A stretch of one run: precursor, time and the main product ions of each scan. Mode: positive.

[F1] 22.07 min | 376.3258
TOP (> 60 %) | 71.085; 85.101; 95.085; 341.305
HIGH (25–60 %) | 67.053; 69.070; 83.084; 97.101; 109.103; 267.267
MID (5–25 %) | 81.072; 95.122; 96.090; 99.116; 111.115; 123.118; 125.136; 127.148; 137.133; 285.277; 293.182; 342.316

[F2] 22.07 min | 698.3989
TOP (> 60 %) | 191.142
MID (5–25 %) | 135.083; 186.071; 192.145; 452.213; 503.345; 508.274; 586.294; 643.290
LOW (≤ 5 %) | 262.061

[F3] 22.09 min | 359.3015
TOP (> 60 %) | 71.086; 85.102; 95.087
HIGH (25–60 %) | 81.070; 97.102; 109.101; 267.268; 341.304
MID (5–25 %) | 67.054; 69.071; 83.086; 86.103; 96.087; 99.116; 110.101; 111.116; 113.132; 123.117; 137.132; 165.175; 268.267; 285.284

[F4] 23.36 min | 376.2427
TOP (> 60 %) | 292.199; 302.178
HIGH (25–60 %) | 275.193; 293.185; 294.180; 303.199; 358.247

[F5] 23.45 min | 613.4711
TOP (> 60 %) | 613.480
MID (5–25 %) | 137.132; 147.123; 259.204; 261.219; 335.261; 336.256; 337.274; 517.382; 595.474
LOW (≤ 5 %) | 107.085; 109.098; 135.139; 151.156; 241.202; 262.219; 274.967; 408.262; 461.377; 489.354; 543.424; 596.477

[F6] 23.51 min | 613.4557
TOP (> 60 %) | 335.252
HIGH (25–60 %) | 147.115; 241.201; 259.206; 261.219; 333.247; 337.288; 595.464
MID (5–25 %) | 95.087; 97.101; 107.086; 123.119; 149.155; 159.113; 187.147; 235.211; 243.215; 256.213; 336.258; 403.330; 505.378; 543.421

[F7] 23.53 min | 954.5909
TOP (> 60 %) | 335.257; 613.480
HIGH (25–60 %) | 614.489
MID (5–25 %) | 145.052; 163.058; 259.201; 261.221; 325.110; 333.245; 336.259; 337.269; 595.472; 596.475; 615.497; 954.578
LOW (≤ 5 %) | 233.231; 334.234; 338.285; 381.248; 390.303; 489.367; 615.589

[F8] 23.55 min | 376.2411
TOP (> 60 %) | 293.189; 302.190
HIGH (25–60 %) | 209.129; 263.094; 292.199

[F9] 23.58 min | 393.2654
TOP (> 60 %) | 376.261
HIGH (25–60 %) | 377.261
LOW (≤ 5 %) | 293.211; 378.272

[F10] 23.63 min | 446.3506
TOP (> 60 %) | 151.113
MID (5–25 %) | 67.056; 69.036; 71.048; 95.089; 107.088; 109.064; 109.099; 123.117; 124.121; 133.103; 152.112; 181.083

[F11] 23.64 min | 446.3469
TOP (> 60 %) | 151.112
MID (5–25 %) | 69.039; 81.068; 107.087; 109.065; 123.117; 133.106; 152.115
LOW (≤ 5 %) | 95.085; 153.118

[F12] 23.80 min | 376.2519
TOP (> 60 %) | 292.203; 293.190; 302.184
HIGH (25–60 %) | 209.126; 303.194; 358.234

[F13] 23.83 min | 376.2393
TOP (> 60 %) | 293.188; 302.184
HIGH (25–60 %) | 209.131; 292.203; 294.184; 358.265; 359.256

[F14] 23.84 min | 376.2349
TOP (> 60 %) | 292.201; 293.189; 302.188
HIGH (25–60 %) | 209.153; 230.112; 358.246; 359.249

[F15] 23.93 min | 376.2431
TOP (> 60 %) | 292.204; 293.185; 302.186
HIGH (25–60 %) | 209.134; 210.141; 218.117; 303.208

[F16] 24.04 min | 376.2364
TOP (> 60 %) | 292.202; 293.191; 302.180
HIGH (25–60 %) | 209.119; 292.244

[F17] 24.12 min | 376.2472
TOP (> 60 %) | 302.183
HIGH (25–60 %) | 275.170; 293.188
MID (5–25 %) | 292.200; 358.243

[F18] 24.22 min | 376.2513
TOP (> 60 %) | 293.189; 302.185
HIGH (25–60 %) | 218.129; 292.195; 302.259

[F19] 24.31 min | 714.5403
TOP (> 60 %) | 534.490
HIGH (25–60 %) | 516.473; 535.493; 696.535; 697.545
MID (5–25 %) | 227.194; 262.252; 263.247; 272.250; 280.271; 280.332; 504.476; 517.478; 518.503; 535.558; 536.516; 697.806; 698.557
LOW (≤ 5 %) | 119.093; 603.675

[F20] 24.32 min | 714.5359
TOP (> 60 %) | 516.482; 534.481; 696.542
HIGH (25–60 %) | 262.251; 517.477; 535.483; 697.530
MID (5–25 %) | 250.253; 263.275; 281.281; 349.298; 504.474; 516.580; 518.472; 518.528; 534.711; 536.493; 697.635; 698.530
LOW (≤ 5 %) | 245.230; 426.694

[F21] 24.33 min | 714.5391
TOP (> 60 %) | 534.484; 696.531
HIGH (25–60 %) | 262.254; 516.475; 535.495; 697.539
MID (5–25 %) | 180.093; 245.224; 263.252; 272.257; 273.266; 280.262; 281.270; 314.282; 504.471; 517.478; 517.567; 518.516; 534.702; 697.652; 698.468; 698.542

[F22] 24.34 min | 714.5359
TOP (> 60 %) | 516.484; 534.487; 696.534
HIGH (25–60 %) | 262.255; 535.494; 697.554
MID (5–25 %) | 263.252; 272.270; 280.250; 312.309; 504.479; 517.485; 518.480; 518.539; 519.487; 536.475; 698.566; 699.531

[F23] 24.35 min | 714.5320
TOP (> 60 %) | 534.488
HIGH (25–60 %) | 262.253; 516.467; 535.491; 696.536; 697.536
MID (5–25 %) | 245.265; 263.250; 504.474; 517.488; 517.556; 518.501; 519.537; 535.562; 697.603; 698.587
LOW (≤ 5 %) | 272.262; 280.254; 312.252; 505.476; 536.472

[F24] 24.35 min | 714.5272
TOP (> 60 %) | 534.488
HIGH (25–60 %) | 262.257; 516.470; 535.491; 696.532; 697.549
MID (5–25 %) | 177.896; 263.254; 272.252; 313.242; 504.477; 505.475; 505.558; 516.562; 516.755; 517.486; 518.478; 518.530; 519.485; 519.568; 696.745; 698.555

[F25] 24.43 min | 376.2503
TOP (> 60 %) | 293.185; 302.191
HIGH (25–60 %) | 209.126; 292.202

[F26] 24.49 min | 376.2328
TOP (> 60 %) | 292.195; 293.181; 302.186; 303.187
HIGH (25–60 %) | 209.129; 292.235; 324.109

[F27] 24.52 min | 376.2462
TOP (> 60 %) | 302.185
HIGH (25–60 %) | 209.126; 274.199; 275.175; 292.205; 293.173; 293.212

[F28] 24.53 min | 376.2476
TOP (> 60 %) | 302.185
HIGH (25–60 %) | 209.127; 289.182; 293.195; 358.245; 359.242

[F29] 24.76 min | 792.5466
TOP (> 60 %) | 335.258
HIGH (25–60 %) | 613.479; 614.483
MID (5–25 %) | 123.121; 231.202; 243.212; 259.203; 261.223; 262.214; 333.237; 334.245; 336.263; 337.269; 557.425; 595.471; 596.473; 596.538
LOW (≤ 5 %) | 109.109; 260.207; 435.294; 597.492; 615.465

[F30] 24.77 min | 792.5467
TOP (> 60 %) | 335.257
HIGH (25–60 %) | 613.485
MID (5–25 %) | 109.099; 217.161; 244.248; 259.204; 260.206; 261.218; 333.247; 336.260; 337.273; 338.272; 497.274; 503.363; 595.469; 596.448; 614.492; 614.585
LOW (≤ 5 %) | 95.053; 243.210; 283.228; 615.478

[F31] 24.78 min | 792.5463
TOP (> 60 %) | 335.259
HIGH (25–60 %) | 613.483
MID (5–25 %) | 137.089; 259.200; 261.223; 262.233; 333.240; 336.266; 337.269; 351.240; 595.457; 596.475; 614.477
LOW (≤ 5 %) | 334.239; 405.284; 512.346; 543.409; 615.497

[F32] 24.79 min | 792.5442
TOP (> 60 %) | 335.256
HIGH (25–60 %) | 613.482
MID (5–25 %) | 123.112; 259.211; 261.223; 333.240; 336.262; 337.288; 338.287; 595.459; 596.472; 597.505; 614.495
LOW (≤ 5 %) | 93.067; 189.162; 233.236; 335.389; 363.272; 532.384; 614.587; 615.503

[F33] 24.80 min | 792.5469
TOP (> 60 %) | 335.257
HIGH (25–60 %) | 613.486
MID (5–25 %) | 241.195; 260.207; 261.216; 262.232; 263.221; 263.269; 333.241; 336.262; 337.280; 543.398; 595.482; 596.479; 596.530; 614.526
LOW (≤ 5 %) | 147.115; 161.130; 338.313; 521.416; 596.412; 615.452

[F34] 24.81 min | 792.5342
TOP (> 60 %) | 335.256
HIGH (25–60 %) | 613.488
MID (5–25 %) | 109.100; 221.145; 232.262; 233.296; 243.203; 259.198; 261.222; 333.240; 336.258; 337.272; 595.479; 614.488
LOW (≤ 5 %) | 95.085; 121.092; 135.115; 163.145; 257.192; 339.272; 596.465; 777.883

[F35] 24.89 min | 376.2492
TOP (> 60 %) | 209.128; 302.182
HIGH (25–60 %) | 293.193; 358.235

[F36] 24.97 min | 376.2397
TOP (> 60 %) | 292.197; 302.185; 303.188
HIGH (25–60 %) | 293.187

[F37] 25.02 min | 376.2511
TOP (> 60 %) | 293.191; 302.183
HIGH (25–60 %) | 209.115; 292.216; 358.281

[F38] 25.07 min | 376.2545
TOP (> 60 %) | 293.191; 302.187
HIGH (25–60 %) | 191.095; 209.121; 292.204

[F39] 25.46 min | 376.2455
TOP (> 60 %) | 292.195
HIGH (25–60 %) | 209.126; 218.118; 293.195; 302.183

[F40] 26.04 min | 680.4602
TOP (> 60 %) | 663.450
HIGH (25–60 %) | 607.389; 664.453
MID (5–25 %) | 551.319; 608.389; 608.541; 609.358; 665.437
LOW (≤ 5 %) | 223.167; 665.594

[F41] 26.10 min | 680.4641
TOP (> 60 %) | 663.454
HIGH (25–60 %) | 607.382; 664.456
MID (5–25 %) | 495.274; 551.344; 552.325; 608.404; 609.411; 665.456; 665.569
LOW (≤ 5 %) | 628.276

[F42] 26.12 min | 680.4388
TOP (> 60 %) | 663.453
HIGH (25–60 %) | 607.390; 664.457
MID (5–25 %) | 551.322; 552.325; 608.390; 665.468
LOW (≤ 5 %) | 159.116; 389.370; 608.528; 664.624; 675.969

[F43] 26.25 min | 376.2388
TOP (> 60 %) | 292.202; 302.182
HIGH (25–60 %) | 293.192; 293.247

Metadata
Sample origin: Eremophila stenophylla
MS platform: micrOTOF-Q II
Preparation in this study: Leaf material extracted (weight normalised), 50% acetonitrile extract, LC-MS/MS on micrOTOF-Q II, used for feature-based molecular networking.
Study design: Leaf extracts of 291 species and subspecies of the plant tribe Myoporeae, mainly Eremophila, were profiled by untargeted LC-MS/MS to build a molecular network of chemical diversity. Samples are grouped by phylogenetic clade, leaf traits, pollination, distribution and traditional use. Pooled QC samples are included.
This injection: material: leaf extract; setting: eremean; phylogenetic clade: h3
Project: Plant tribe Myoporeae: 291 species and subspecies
